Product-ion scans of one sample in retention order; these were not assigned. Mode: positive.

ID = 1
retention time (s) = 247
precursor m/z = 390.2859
n,m/z,int (%)
1,86.0598,16
2,86.1011,15
3,104.0686,34
4,199.0373,15
5,204.1558,18
6,211.0856,18
7,228.0653,17
8,257.1891,16
9,335.2321,21
10,353.2426,27
11,371.2569,15
12,388.2158,18
13,388.2523,19
14,390.2878,100
$$$$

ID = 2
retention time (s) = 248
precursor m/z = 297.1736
n,m/z,int (%)
1,124.0758,25
2,125.0832,27
3,133.0669,12
4,196.2288,13
5,201.1277,11
6,209.0423,17
7,214.1599,11
8,225.1427,17
9,232.2905,13
10,239.2352,17
11,254.1612,11
12,284.0502,11
13,285.1637,27
14,297.1697,100
$$$$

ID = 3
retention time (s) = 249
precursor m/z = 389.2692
n,m/z,int (%)
1,112.0326,35
2,171.0980,38
3,184.1435,30
4,189.0819,31
5,215.1442,36
6,241.1958,31
7,251.1923,39
8,270.2001,46
9,325.2571,34
10,353.2512,74
11,371.2534,40
12,372.2743,40
13,387.1463,38
14,387.2583,100
$$$$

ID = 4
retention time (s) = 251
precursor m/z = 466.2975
n,m/z,int (%)
1,156.0756,9
2,251.1888,8
3,329.0396,9
4,339.2304,10
5,372.1875,8
6,428.2738,8
7,430.2296,8
8,456.2193,9
9,459.1954,8
10,463.2484,8
11,464.2730,10
12,464.3168,9
13,464.7319,8
14,466.2924,100
$$$$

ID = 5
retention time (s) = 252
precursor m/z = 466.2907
n,m/z,int (%)
1,114.0660,9
2,177.0430,7
3,196.0691,7
4,262.2844,7
5,314.6981,8
6,420.2924,21
7,423.2949,8
8,451.2952,7
9,452.9450,9
10,454.7442,7
11,463.2792,8
12,464.2588,7
13,464.3030,11
14,466.2912,100
$$$$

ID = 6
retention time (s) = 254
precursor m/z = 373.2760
n,m/z,int (%)
1,95.0827,14
2,123.1164,15
3,147.1168,25
4,159.1192,14
5,175.1450,15
6,209.1567,12
7,247.1697,22
8,273.1865,14
9,353.2628,12
10,355.2661,22
11,356.2713,16
12,371.1831,24
13,371.2197,20
14,373.2796,100
$$$$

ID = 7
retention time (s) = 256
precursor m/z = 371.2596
n,m/z,int (%)
1,133.1017,25
2,135.1221,27
3,145.1085,30
4,149.1284,21
5,182.1122,25
6,261.1916,22
7,273.1855,22
8,352.2300,22
9,353.2499,35
10,354.2486,45
11,355.2673,24
12,366.2435,24
13,369.2235,35
14,371.2643,100
$$$$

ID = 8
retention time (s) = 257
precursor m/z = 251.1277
n,m/z,int (%)
1,99.0806,7
2,128.9869,6
3,151.0710,8
4,177.0881,11
5,189.0499,7
6,201.0034,7
7,202.9921,8
8,207.1187,9
9,208.1214,7
10,210.9483,7
11,220.1636,9
12,229.0558,9
13,249.1199,8
14,251.1289,100
$$$$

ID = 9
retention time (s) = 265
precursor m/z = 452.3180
n,m/z,int (%)
1,133.1018,49
2,144.1037,99
3,156.0785,100
4,167.0831,39
5,168.1400,43
6,185.1330,51
7,187.1459,46
8,191.1123,43
9,192.1403,40
10,271.0690,50
11,329.0831,40
12,406.3096,41
13,435.3040,51
14,450.3115,76
$$$$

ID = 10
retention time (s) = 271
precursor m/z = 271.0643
n,m/z,int (%)
1,110.9745,12
2,137.1394,11
3,147.0431,11
4,155.1466,11
5,165.0441,10
6,166.0464,14
7,191.1441,10
8,216.0997,9
9,219.0810,14
10,220.0805,10
11,233.0456,13
12,243.1178,11
13,251.1611,18
14,271.0637,100
$$$$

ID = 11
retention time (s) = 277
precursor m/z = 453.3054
n,m/z,int (%)
1,119.0892,47
2,135.1191,75
3,143.0862,54
4,144.1103,43
5,145.1068,47
6,156.0766,45
7,159.1188,73
8,161.1362,97
9,187.1167,43
10,199.1530,47
11,355.2628,100
12,389.2841,65
13,406.3230,57
14,451.2575,49
$$$$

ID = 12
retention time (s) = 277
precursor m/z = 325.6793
n,m/z,int (%)
1,135.1197,14
2,241.1443,21
3,251.1493,44
4,264.1469,26
5,265.1372,16
6,268.1530,17
7,279.1611,15
8,293.1498,14
9,301.6698,15
10,302.6678,29
11,303.8522,16
12,304.1753,16
13,305.1423,16
14,314.1763,100
$$$$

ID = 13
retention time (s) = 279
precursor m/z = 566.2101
n,m/z,int (%)
1,371.2628,11
2,409.2022,9
3,427.2184,22
4,428.2228,9
5,445.2253,50
6,446.2286,10
7,463.2343,12
8,525.1839,12
9,543.1968,100
10,544.1986,12
11,545.1963,11
12,563.3423,8
13,564.2471,5
14,564.3593,5
$$$$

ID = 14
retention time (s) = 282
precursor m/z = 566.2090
n,m/z,int (%)
1,391.1946,12
2,407.1897,9
3,409.2128,14
4,427.2228,28
5,445.2299,96
6,446.2300,30
7,463.2425,25
8,464.2463,10
9,525.1788,32
10,527.3087,12
11,543.1967,100
12,544.2053,23
13,563.3560,16
14,564.3613,9
$$$$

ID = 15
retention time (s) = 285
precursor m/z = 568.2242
n,m/z,int (%)
1,373.2736,7
2,393.2124,19
3,411.2230,63
4,412.2245,16
5,429.2319,55
6,430.2335,11
7,447.2429,31
8,448.2446,7
9,465.2578,8
10,509.1870,12
11,527.1987,60
12,528.2025,19
13,545.2100,100
14,546.2101,19
$$$$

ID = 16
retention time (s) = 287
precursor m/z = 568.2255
n,m/z,int (%)
1,393.2156,16
2,411.2226,50
3,412.2292,11
4,429.2318,37
5,430.2371,11
6,447.2422,26
7,448.2416,9
8,465.2538,10
9,509.1888,10
10,527.1993,50
11,528.2029,12
12,545.2091,100
13,546.2117,22
14,547.2099,9
$$$$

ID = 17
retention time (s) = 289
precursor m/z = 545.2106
n,m/z,int (%)
1,355.2643,45
2,373.2827,14
3,409.1836,12
4,411.2242,39
5,429.2251,28
6,429.3060,35
7,430.2351,13
8,447.2429,30
9,478.2097,12
10,507.4911,17
11,509.1980,14
12,527.1967,42
13,543.1687,14
14,545.2112,100
$$$$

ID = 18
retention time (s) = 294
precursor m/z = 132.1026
n,m/z,int (%)
1,86.0967,94
2,87.1002,9
3,93.0163,3
4,132.1036,100
$$$$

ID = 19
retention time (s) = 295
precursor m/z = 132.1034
n,m/z,int (%)
1,74.9762,5
2,86.0961,100
3,87.0983,26
4,113.9670,5
5,129.0644,11
6,132.1038,79
$$$$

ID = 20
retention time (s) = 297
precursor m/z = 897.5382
n,m/z,int (%)
1,173.1367,3
2,247.1743,5
3,319.2396,3
4,355.2679,43
5,356.2720,17
6,373.2753,100
7,374.2813,23
8,375.2832,3
9,391.2867,8
10,489.3246,4
11,781.5548,4
12,799.5714,41
13,800.5735,18
14,897.5468,7
$$$$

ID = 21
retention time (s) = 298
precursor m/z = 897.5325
n,m/z,int (%)
1,133.1005,3
2,159.1329,3
3,185.1053,3
4,245.1559,4
5,355.2631,32
6,356.2633,8
7,373.2743,100
8,374.2784,23
9,376.2814,3
10,391.2880,15
11,484.7704,3
12,799.5667,22
13,800.5714,13
14,897.5413,4
$$$$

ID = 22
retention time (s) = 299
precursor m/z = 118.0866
n,m/z,int (%)
1,98.0181,12
2,118.0871,100
$$$$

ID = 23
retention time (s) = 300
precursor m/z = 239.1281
n,m/z,int (%)
1,95.0835,8
2,120.8646,12
3,133.0980,10
4,168.0029,5
5,177.0057,12
6,184.2082,8
7,192.0947,14
8,203.1770,7
9,207.1338,10
10,232.1465,10
11,232.8736,6
12,239.1290,100
$$$$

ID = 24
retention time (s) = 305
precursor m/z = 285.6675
n,m/z,int (%)
1,145.1054,13
2,196.0920,13
3,207.0543,11
4,215.1217,79
5,224.1270,65
6,233.1322,49
7,242.1337,44
8,251.1438,67
9,260.1490,100
10,262.8544,14
11,263.1558,31
12,272.1587,60
13,274.1606,47
14,283.1652,27
$$$$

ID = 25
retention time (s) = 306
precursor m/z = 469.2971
n,m/z,int (%)
1,355.2648,50
2,410.2571,37
3,419.2657,100
4,419.7697,30
5,428.2682,35
6,429.2327,58
7,431.2788,46
8,446.2837,62
9,447.2423,93
10,448.2508,25
11,457.7899,79
12,458.2959,65
13,465.2524,82
14,467.3170,45
$$$$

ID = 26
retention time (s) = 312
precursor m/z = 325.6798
n,m/z,int (%)
1,119.0864,11
2,175.1468,11
3,227.1384,12
4,241.1430,12
5,250.1386,11
6,273.1372,14
7,281.1431,12
8,291.1564,67
9,294.1542,11
10,303.1654,100
11,303.6670,43
12,314.1740,34
13,314.6751,26
14,315.6802,14
$$$$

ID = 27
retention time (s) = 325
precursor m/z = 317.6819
n,m/z,int (%)
1,135.1188,17
2,177.0909,15
3,198.1078,27
4,202.1147,16
5,245.0732,15
6,256.1412,35
7,260.1543,23
8,265.1481,22
9,277.1720,27
10,295.1659,19
11,306.1414,20
12,306.1757,100
13,306.6711,17
14,315.1780,33
$$$$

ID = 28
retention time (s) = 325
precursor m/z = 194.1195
n,m/z,int (%)
1,85.9457,8
2,110.9787,18
3,129.0152,7
4,135.0458,25
5,136.0883,9
6,151.0954,9
7,160.9910,10
8,167.1487,20
9,194.1224,100
$$$$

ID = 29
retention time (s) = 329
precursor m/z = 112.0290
n,m/z,int (%)
1,90.9489,10
2,93.0220,13
3,107.0232,8
4,110.0173,10
5,110.0619,5
6,112.0291,100
$$$$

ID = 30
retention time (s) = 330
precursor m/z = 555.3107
n,m/z,int (%)
1,118.0334,4
2,122.0269,5
3,130.0890,6
4,133.1022,5
5,189.1624,11
6,244.1407,5
7,274.0941,4
8,333.2112,10
9,334.2121,6
10,436.2812,5
11,459.2039,4
12,518.3205,5
13,553.2479,5
14,555.3082,100
$$$$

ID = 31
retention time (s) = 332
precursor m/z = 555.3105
n,m/z,int (%)
1,144.1031,12
2,267.0996,7
3,267.1568,7
4,313.1595,7
5,345.1020,7
6,417.8560,9
7,429.2705,9
8,447.2417,7
9,493.3228,7
10,495.3015,10
11,511.3113,13
12,512.3156,11
13,552.3424,10
14,555.3072,100
$$$$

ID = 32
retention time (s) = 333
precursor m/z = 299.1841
n,m/z,int (%)
1,83.0499,14
2,143.0677,15
3,150.0472,15
4,155.0718,12
5,165.0166,15
6,239.2428,16
7,251.1169,15
8,258.1384,13
9,258.2545,15
10,265.1534,16
11,277.0969,17
12,282.2796,15
13,296.6805,14
14,299.1836,100
$$$$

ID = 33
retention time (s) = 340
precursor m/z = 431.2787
n,m/z,int (%)
1,95.0860,5
2,132.0901,3
3,157.1018,2
4,159.1189,4
5,197.1369,3
6,241.0664,3
7,280.7221,4
8,291.2343,2
9,355.2679,2
10,373.6807,3
11,413.3055,5
12,429.3189,3
13,429.3751,2
14,431.2782,100
$$$$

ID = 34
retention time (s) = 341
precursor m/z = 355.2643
n,m/z,int (%)
1,95.0857,9
2,133.1032,12
3,145.1025,13
4,159.1238,9
5,173.1329,8
6,193.1236,9
7,221.1605,9
8,254.2079,8
9,259.1612,10
10,271.1489,14
11,280.1491,11
12,321.2466,9
13,353.1942,13
14,355.2678,100
$$$$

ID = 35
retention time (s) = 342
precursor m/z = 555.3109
n,m/z,int (%)
1,85.0278,5
2,121.1016,5
3,122.0257,3
4,130.0879,3
5,133.1044,3
6,144.1017,5
7,164.0394,4
8,274.1119,4
9,333.2065,10
10,378.2646,3
11,454.3024,3
12,513.3084,3
13,552.3359,3
14,555.3101,100
$$$$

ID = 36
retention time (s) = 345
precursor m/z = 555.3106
n,m/z,int (%)
1,119.0880,5
2,144.1054,5
3,231.1781,4
4,274.1146,4
5,333.2036,5
6,334.2094,6
7,378.2701,4
8,414.2453,4
9,454.3098,5
10,507.3145,4
11,511.3024,6
12,512.3178,5
13,513.3587,4
14,555.3129,100
$$$$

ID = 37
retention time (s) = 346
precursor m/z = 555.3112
n,m/z,int (%)
1,85.0269,7
2,117.0703,7
3,130.0880,8
4,189.1674,8
5,197.1382,8
6,231.1763,8
7,289.6817,7
8,334.2141,7
9,383.2547,6
10,411.2857,6
11,423.2508,7
12,506.8094,7
13,515.3382,8
14,555.3098,100
$$$$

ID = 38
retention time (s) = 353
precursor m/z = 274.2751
n,m/z,int (%)
1,93.0351,8
2,119.0811,12
3,136.0752,8
4,160.1328,13
5,173.0724,12
6,190.0391,10
7,221.0717,9
8,240.0994,12
9,241.1247,18
10,247.1418,12
11,254.2464,9
12,259.1690,8
13,260.2175,9
14,274.2787,100
$$$$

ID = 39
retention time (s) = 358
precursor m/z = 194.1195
n,m/z,int (%)
1,82.9436,14
2,131.9744,9
3,135.0455,21
4,149.0120,10
5,149.0331,15
6,170.9807,14
7,185.0526,12
8,194.1210,100
$$$$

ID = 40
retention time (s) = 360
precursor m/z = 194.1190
n,m/z,int (%)
1,135.0425,24
2,157.1078,6
3,164.9864,10
4,166.1349,11
5,170.9819,8
6,171.0074,13
7,184.1322,11
8,194.1213,100
$$$$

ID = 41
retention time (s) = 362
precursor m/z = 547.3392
n,m/z,int (%)
1,135.1202,14
2,187.1464,17
3,190.0949,16
4,245.1425,14
5,271.2275,17
6,316.1613,16
7,349.2426,14
8,490.2783,19
9,511.3163,100
10,512.3167,19
11,529.3454,29
12,530.3357,17
13,544.3051,21
14,545.3091,29
$$$$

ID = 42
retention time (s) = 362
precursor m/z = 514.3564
n,m/z,int (%)
1,143.0817,5
2,167.0252,5
3,218.0485,6
4,259.0770,5
5,322.1427,9
6,362.1372,6
7,447.2477,6
8,456.3221,6
9,479.9400,7
10,482.3223,6
11,505.3695,6
12,511.2886,7
13,512.3366,39
14,514.3532,100
$$$$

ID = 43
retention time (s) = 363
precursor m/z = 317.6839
n,m/z,int (%)
1,95.0855,20
2,163.0297,15
3,193.1567,14
4,207.1796,14
5,247.1373,19
6,256.1452,32
7,269.1617,17
8,283.0923,17
9,295.1660,19
10,297.6770,14
11,303.6732,44
12,306.1729,100
13,306.6811,43
14,315.1807,20
$$$$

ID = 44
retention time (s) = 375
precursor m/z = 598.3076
n,m/z,int (%)
1,162.0583,17
2,175.1159,11
3,208.0592,62
4,485.2910,8
5,529.2812,21
6,547.2916,26
7,548.2996,14
8,565.3102,35
9,575.2952,100
10,576.2892,26
11,577.2969,13
12,579.2714,14
13,593.2874,22
14,595.3179,10
$$$$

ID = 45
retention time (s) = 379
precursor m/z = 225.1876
n,m/z,int (%)
1,131.9729,11
2,142.0345,13
3,144.9977,11
4,149.0474,14
5,167.0886,9
6,176.0670,12
7,178.0830,18
8,178.9730,5
9,184.9840,14
10,208.1603,13
11,225.1865,100
$$$$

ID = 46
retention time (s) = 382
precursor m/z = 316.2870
n,m/z,int (%)
1,84.0544,10
2,163.1168,9
3,202.9872,9
4,204.0928,9
5,250.9510,15
6,254.0994,11
7,257.1407,9
8,265.1505,11
9,266.1584,9
10,268.2722,13
11,280.2657,15
12,281.2701,9
13,298.2856,23
14,316.2890,100
$$$$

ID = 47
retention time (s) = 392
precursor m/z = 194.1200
n,m/z,int (%)
1,126.0626,9
2,135.0453,6
3,135.0930,7
4,137.0605,13
5,148.9905,9
6,149.0093,5
7,152.9441,12
8,154.9645,9
9,170.9441,9
10,170.9858,4
11,191.0735,8
12,194.1181,100
$$$$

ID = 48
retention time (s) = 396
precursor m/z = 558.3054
n,m/z,int (%)
1,95.0490,18
2,158.0816,72
3,176.0937,14
4,285.2430,86
5,286.2417,24
6,359.2010,15
7,426.2541,14
8,432.9375,14
9,472.0593,14
10,488.2723,20
11,504.2690,89
12,522.2715,17
13,540.2819,24
14,558.3000,100
$$$$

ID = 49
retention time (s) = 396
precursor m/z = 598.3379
n,m/z,int (%)
1,107.0902,5
2,125.0982,6
3,146.0609,7
4,147.1215,6
5,162.0556,40
6,190.0491,9
7,208.0619,100
8,208.1190,5
9,299.2536,9
10,355.2641,37
11,356.2673,6
12,362.1972,6
13,562.3121,8
14,580.3315,12
$$$$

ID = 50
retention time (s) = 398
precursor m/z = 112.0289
n,m/z,int (%)
1,88.0244,10
2,93.0204,26
3,99.0242,9
4,102.0254,11
5,106.0165,14
6,106.0281,25
7,112.0281,100
$$$$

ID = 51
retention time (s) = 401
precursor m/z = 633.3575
n,m/z,int (%)
1,130.0537,4
2,131.0861,3
3,144.1034,4
4,145.1042,3
5,161.1327,4
6,164.0406,3
7,274.1056,4
8,275.0926,3
9,277.1154,3
10,311.1639,3
11,411.2594,3
12,570.6171,4
13,630.3411,4
14,633.3584,100
$$$$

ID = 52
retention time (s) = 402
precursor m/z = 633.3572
n,m/z,int (%)
1,85.0264,7
2,95.0806,3
3,130.0478,5
4,130.0861,11
5,144.1026,4
6,159.1164,5
7,274.1089,5
8,299.2600,5
9,300.3048,3
10,302.0689,3
11,391.0500,4
12,614.3282,5
13,614.4232,3
14,633.3571,100
$$$$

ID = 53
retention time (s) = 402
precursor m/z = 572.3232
n,m/z,int (%)
1,95.0854,10
2,149.0133,8
3,154.0894,10
4,158.0832,8
5,220.0387,10
6,274.0725,36
7,297.2392,9
8,298.3606,8
9,299.2609,100
10,300.2686,11
11,518.2877,24
12,526.5135,9
13,570.3022,11
14,572.3168,77
$$$$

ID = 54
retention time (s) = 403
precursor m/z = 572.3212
n,m/z,int (%)
1,137.0493,6
2,146.0693,6
3,158.0833,7
4,220.0388,14
5,274.0763,17
6,299.2589,100
7,300.2304,7
8,300.2672,19
9,518.2881,15
10,526.5123,14
11,528.5297,6
12,536.3023,9
13,569.3004,6
14,572.3167,37
$$$$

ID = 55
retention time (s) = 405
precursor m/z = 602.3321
n,m/z,int (%)
1,140.0686,14
2,170.0860,12
3,188.0962,17
4,221.1552,13
5,299.2607,87
6,300.2604,19
7,357.2894,14
8,413.2310,15
9,500.2770,16
10,518.2875,22
11,519.2957,14
12,566.3082,39
13,584.3138,13
14,602.3350,100
$$$$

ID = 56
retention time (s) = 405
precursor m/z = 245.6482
n,m/z,int (%)
1,125.0937,44
2,137.0555,50
3,152.0583,56
4,161.1001,71
5,163.0710,58
6,163.1132,81
7,178.0919,50
8,179.9741,50
9,187.1448,58
10,198.1425,62
11,223.0476,100
12,225.0786,54
13,234.1390,62
14,244.0993,62
$$$$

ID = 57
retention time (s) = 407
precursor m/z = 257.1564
n,m/z,int (%)
1,95.0853,13
2,135.0804,10
3,135.1181,13
4,151.0765,15
5,207.1189,13
6,216.1292,25
7,225.1355,100
8,234.1401,91
9,237.1113,13
10,237.1439,25
11,243.1443,20
12,246.1465,59
13,255.1509,16
14,257.1597,12
$$$$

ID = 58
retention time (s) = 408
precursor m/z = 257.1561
n,m/z,int (%)
1,83.0835,8
2,178.0956,8
3,184.0927,13
4,197.1050,11
5,207.1238,11
6,211.1309,7
7,216.1269,15
8,217.0794,7
9,225.1349,37
10,234.1405,100
11,234.9944,8
12,237.1492,8
13,243.1487,10
14,246.1483,29
$$$$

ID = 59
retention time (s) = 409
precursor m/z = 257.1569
n,m/z,int (%)
1,79.0212,14
2,82.9502,12
3,107.0859,22
4,170.0782,13
5,203.0659,14
6,204.1221,11
7,225.1353,68
8,228.8757,11
9,233.1316,21
10,234.1415,100
11,239.1003,12
12,243.1459,19
13,245.1389,15
14,246.1502,63
$$$$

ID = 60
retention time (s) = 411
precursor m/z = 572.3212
n,m/z,int (%)
1,122.0610,12
2,140.0724,7
3,158.0833,24
4,159.0867,6
5,176.0938,21
6,220.0401,11
7,299.2606,79
8,300.2648,11
9,449.2614,8
10,518.2877,57
11,519.2951,15
12,536.2915,7
13,569.2783,11
14,572.3201,100
$$$$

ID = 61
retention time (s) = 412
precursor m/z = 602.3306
n,m/z,int (%)
1,134.0658,11
2,140.0737,16
3,152.0696,16
4,188.0946,26
5,294.0750,16
6,299.2603,100
7,300.2624,18
8,304.0855,11
9,518.2852,18
10,518.3023,24
11,519.2966,31
12,566.3092,43
13,584.3315,26
14,602.3284,99
$$$$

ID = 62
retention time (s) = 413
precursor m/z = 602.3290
n,m/z,int (%)
1,142.0403,10
2,152.0731,25
3,170.0804,12
4,188.0958,35
5,299.2623,100
6,300.2589,21
7,322.6635,11
8,500.2705,14
9,518.2913,29
10,519.2916,12
11,566.3093,20
12,584.3281,26
13,599.4047,12
14,602.3293,97
$$$$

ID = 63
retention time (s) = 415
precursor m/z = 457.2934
n,m/z,int (%)
1,121.1009,9
2,135.1197,7
3,157.1020,8
4,175.1501,9
5,311.2010,7
6,357.2809,12
7,374.2490,8
8,415.2855,24
9,416.2767,7
10,419.2214,11
11,435.7580,8
12,454.3319,18
13,455.3105,13
14,457.2944,100
$$$$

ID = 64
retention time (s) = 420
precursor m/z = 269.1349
n,m/z,int (%)
1,85.0649,43
2,131.0493,43
3,135.0810,45
4,142.0281,45
5,169.0515,57
6,182.0200,66
7,183.9729,57
8,186.1080,40
9,188.9213,100
10,202.0815,29
11,209.0594,26
12,246.9924,29
13,252.2675,36
$$$$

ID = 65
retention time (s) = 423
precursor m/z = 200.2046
n,m/z,int (%)
1,101.1006,8
2,137.0945,5
3,153.9588,5
4,171.0126,4
5,172.0860,7
6,176.9762,11
7,178.1119,9
8,187.1037,7
9,187.1870,3
10,195.9681,5
11,200.2025,100
$$$$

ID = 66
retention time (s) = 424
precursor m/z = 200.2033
n,m/z,int (%)
1,98.9751,8
2,126.0994,7
3,158.1034,6
4,159.9493,9
5,174.9707,9
6,176.9767,12
7,181.1434,8
8,183.1011,6
9,185.0521,7
10,193.9738,7
11,194.9673,6
12,195.9707,5
13,198.1151,14
14,200.2012,100
$$$$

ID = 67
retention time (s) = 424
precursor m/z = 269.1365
n,m/z,int (%)
1,105.0695,21
2,136.0664,29
3,137.0890,27
4,157.0220,28
5,188.9193,26
6,195.0163,32
7,215.0802,20
8,221.0318,25
9,239.0738,19
10,252.2806,20
11,254.0974,37
12,258.1364,30
13,259.1463,26
14,267.1632,100
$$$$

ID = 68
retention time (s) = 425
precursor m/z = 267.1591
n,m/z,int (%)
1,85.0986,14
2,123.0798,13
3,149.0145,11
4,169.1048,14
5,177.0093,12
6,184.9918,16
7,189.9910,12
8,213.9536,9
9,221.1573,26
10,226.2252,8
11,226.9219,13
12,227.0831,16
13,228.9758,7
14,267.1628,100
$$$$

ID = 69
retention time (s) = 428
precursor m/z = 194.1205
n,m/z,int (%)
1,116.0008,7
2,120.0810,5
3,132.0276,10
4,133.0839,9
5,135.0456,14
6,136.0463,6
7,139.1139,7
8,147.0262,5
9,153.0678,5
10,154.0815,7
11,164.9848,6
12,177.1638,4
13,182.0526,10
14,194.1170,100
$$$$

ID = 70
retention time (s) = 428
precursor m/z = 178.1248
n,m/z,int (%)
1,130.9989,10
2,133.0524,9
3,146.0670,8
4,159.0071,6
5,178.1228,100
$$$$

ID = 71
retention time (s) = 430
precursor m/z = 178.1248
n,m/z,int (%)
1,86.9761,5
2,100.9925,10
3,119.0543,17
4,126.0688,5
5,131.0011,6
6,178.1230,100
$$$$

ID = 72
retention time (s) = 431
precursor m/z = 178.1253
n,m/z,int (%)
1,91.0532,8
2,119.0503,17
3,131.0064,10
4,131.0865,7
5,133.0332,10
6,142.0664,11
7,149.0166,15
8,149.1351,9
9,155.0276,11
10,167.0256,9
11,178.1252,100
$$$$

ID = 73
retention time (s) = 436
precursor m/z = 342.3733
n,m/z,int (%)
1,186.2218,13
2,200.0902,11
3,273.1631,14
4,285.1625,9
5,295.1757,11
6,296.1075,9
7,303.1759,19
8,308.6702,16
9,312.1974,16
10,316.0356,12
11,323.1541,17
12,340.3282,13
13,340.3590,35
14,342.3749,100
$$$$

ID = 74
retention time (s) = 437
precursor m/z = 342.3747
n,m/z,int (%)
1,81.0708,10
2,99.0169,11
3,99.0814,10
4,133.1012,17
5,135.1207,21
6,155.1464,36
7,190.0576,11
8,193.9413,15
9,296.2733,14
10,298.2064,10
11,300.7720,12
12,303.1741,24
13,340.3598,100
14,342.3731,62
$$$$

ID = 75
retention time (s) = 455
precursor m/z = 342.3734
n,m/z,int (%)
1,83.0815,6
2,85.1026,7
3,133.0994,5
4,153.1331,7
5,155.1429,6
6,263.1659,6
7,277.2105,6
8,285.1368,5
9,285.1639,8
10,294.1630,5
11,303.1163,5
12,327.2973,11
13,340.3582,11
14,342.3771,100
$$$$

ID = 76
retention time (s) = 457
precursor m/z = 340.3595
n,m/z,int (%)
1,109.1090,18
2,113.0931,24
3,155.1450,100
4,156.1512,17
5,163.0518,13
6,168.0882,11
7,223.1220,11
8,259.1277,14
9,299.1645,33
10,303.1861,14
11,314.1994,11
12,325.1417,15
13,338.3214,14
14,340.3598,66
$$$$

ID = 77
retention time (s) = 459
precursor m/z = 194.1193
n,m/z,int (%)
1,131.0034,7
2,135.0488,32
3,167.0730,9
4,171.0660,4
5,194.1197,100
$$$$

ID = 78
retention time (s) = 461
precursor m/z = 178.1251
n,m/z,int (%)
1,119.0495,32
2,120.0525,13
3,121.8575,5
4,131.0023,20
5,132.0841,7
6,135.9672,10
7,149.0117,36
8,156.9785,13
9,168.0238,8
10,178.1229,100
$$$$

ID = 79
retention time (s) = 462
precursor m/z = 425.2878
n,m/z,int (%)
1,85.0269,3
2,95.0873,3
3,177.1654,4
4,189.1622,2
5,193.1751,3
6,201.1666,4
7,205.1627,6
8,206.1689,2
9,207.1773,2
10,331.2150,2
11,333.1833,2
12,375.7715,2
13,423.3489,2
14,425.2889,100
$$$$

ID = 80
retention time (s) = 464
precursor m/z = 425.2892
n,m/z,int (%)
1,103.9241,4
2,145.1028,3
3,175.1459,3
4,177.1614,3
5,189.1645,7
6,193.1609,3
7,205.1601,6
8,281.1649,3
9,315.6896,3
10,337.2081,11
11,355.2144,10
12,356.2233,4
13,409.3556,3
14,425.2900,100
$$$$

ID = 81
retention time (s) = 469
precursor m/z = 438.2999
n,m/z,int (%)
1,149.1002,7
2,173.1382,5
3,191.1309,5
4,206.1538,5
5,231.1510,6
6,266.2870,29
7,267.2899,12
8,347.2223,6
9,392.3095,5
10,418.6820,5
11,420.2351,5
12,420.2978,13
13,420.3398,5
14,438.3031,100
$$$$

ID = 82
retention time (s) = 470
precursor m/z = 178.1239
n,m/z,int (%)
1,74.9717,11
2,84.9583,13
3,91.0537,10
4,119.0542,15
5,132.0075,9
6,132.0842,13
7,141.9629,11
8,149.0083,13
9,160.0727,8
10,167.0307,9
11,178.1248,100
$$$$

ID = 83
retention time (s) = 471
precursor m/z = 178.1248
n,m/z,int (%)
1,94.9001,4
2,97.0269,7
3,119.0499,14
4,120.0547,7
5,149.0201,10
6,161.0659,5
7,167.0129,9
8,169.0328,5
9,178.1217,100
$$$$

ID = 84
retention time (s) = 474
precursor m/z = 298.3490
n,m/z,int (%)
1,81.0684,5
2,93.0699,4
3,95.0883,3
4,111.1202,4
5,123.1151,3
6,133.1027,3
7,147.1172,3
8,151.1557,3
9,255.2201,2
10,261.1015,2
11,279.2332,3
12,280.2334,3
13,281.2505,5
14,298.3495,100
$$$$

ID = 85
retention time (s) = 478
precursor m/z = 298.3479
n,m/z,int (%)
1,85.0600,3
2,119.0859,4
3,123.1144,2
4,127.0778,3
5,136.9315,3
6,158.1900,3
7,234.1316,4
8,237.1112,3
9,256.1691,4
10,257.2536,3
11,270.9206,3
12,280.2958,3
13,283.2102,3
14,298.3508,100
$$$$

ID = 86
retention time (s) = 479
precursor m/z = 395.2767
n,m/z,int (%)
1,121.1012,7
2,137.1342,6
3,147.1010,8
4,149.1420,6
5,193.1176,7
6,199.0714,6
7,269.7118,7
8,325.2153,6
9,341.3460,8
10,348.2046,10
11,349.1900,7
12,352.1352,11
13,393.3027,7
14,395.2783,100
$$$$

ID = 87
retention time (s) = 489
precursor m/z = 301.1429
n,m/z,int (%)
1,81.0681,13
2,112.0299,10
3,112.0675,18
4,118.9231,10
5,161.0580,11
6,167.0237,13
7,192.0175,10
8,225.1171,11
9,257.1362,11
10,258.2797,10
11,277.1651,11
12,282.1841,13
13,289.7401,11
14,301.1456,100
$$$$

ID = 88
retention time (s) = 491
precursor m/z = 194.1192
n,m/z,int (%)
1,131.0034,5
2,135.0433,11
3,149.0112,6
4,152.9375,6
5,166.0036,10
6,167.0757,5
7,177.0016,8
8,194.1206,100
$$$$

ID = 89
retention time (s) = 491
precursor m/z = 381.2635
n,m/z,int (%)
1,133.1015,7
2,155.0142,6
3,221.1514,6
4,255.2138,6
5,285.1484,7
6,294.1702,7
7,305.3034,7
8,338.2140,12
9,362.3156,6
10,363.3096,9
11,379.0255,8
12,379.2978,11
13,379.3427,8
14,381.2635,100
$$$$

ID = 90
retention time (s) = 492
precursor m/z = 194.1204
n,m/z,int (%)
1,133.0855,7
2,135.0450,37
3,136.0410,7
4,148.0432,12
5,151.9516,5
6,168.9469,7
7,171.0098,8
8,185.0409,7
9,186.1153,7
10,188.1282,7
11,194.1179,100
$$$$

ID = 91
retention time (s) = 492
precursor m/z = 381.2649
n,m/z,int (%)
1,81.0685,9
2,109.1000,6
3,134.0212,7
4,197.1287,12
5,200.0694,7
6,250.9864,6
7,259.2059,8
8,273.1394,6
9,313.1474,9
10,320.1248,7
11,379.0953,7
12,379.2888,33
13,379.3350,11
14,381.2599,100
$$$$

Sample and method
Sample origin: Mus musculus
Acquired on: maXis
Preparation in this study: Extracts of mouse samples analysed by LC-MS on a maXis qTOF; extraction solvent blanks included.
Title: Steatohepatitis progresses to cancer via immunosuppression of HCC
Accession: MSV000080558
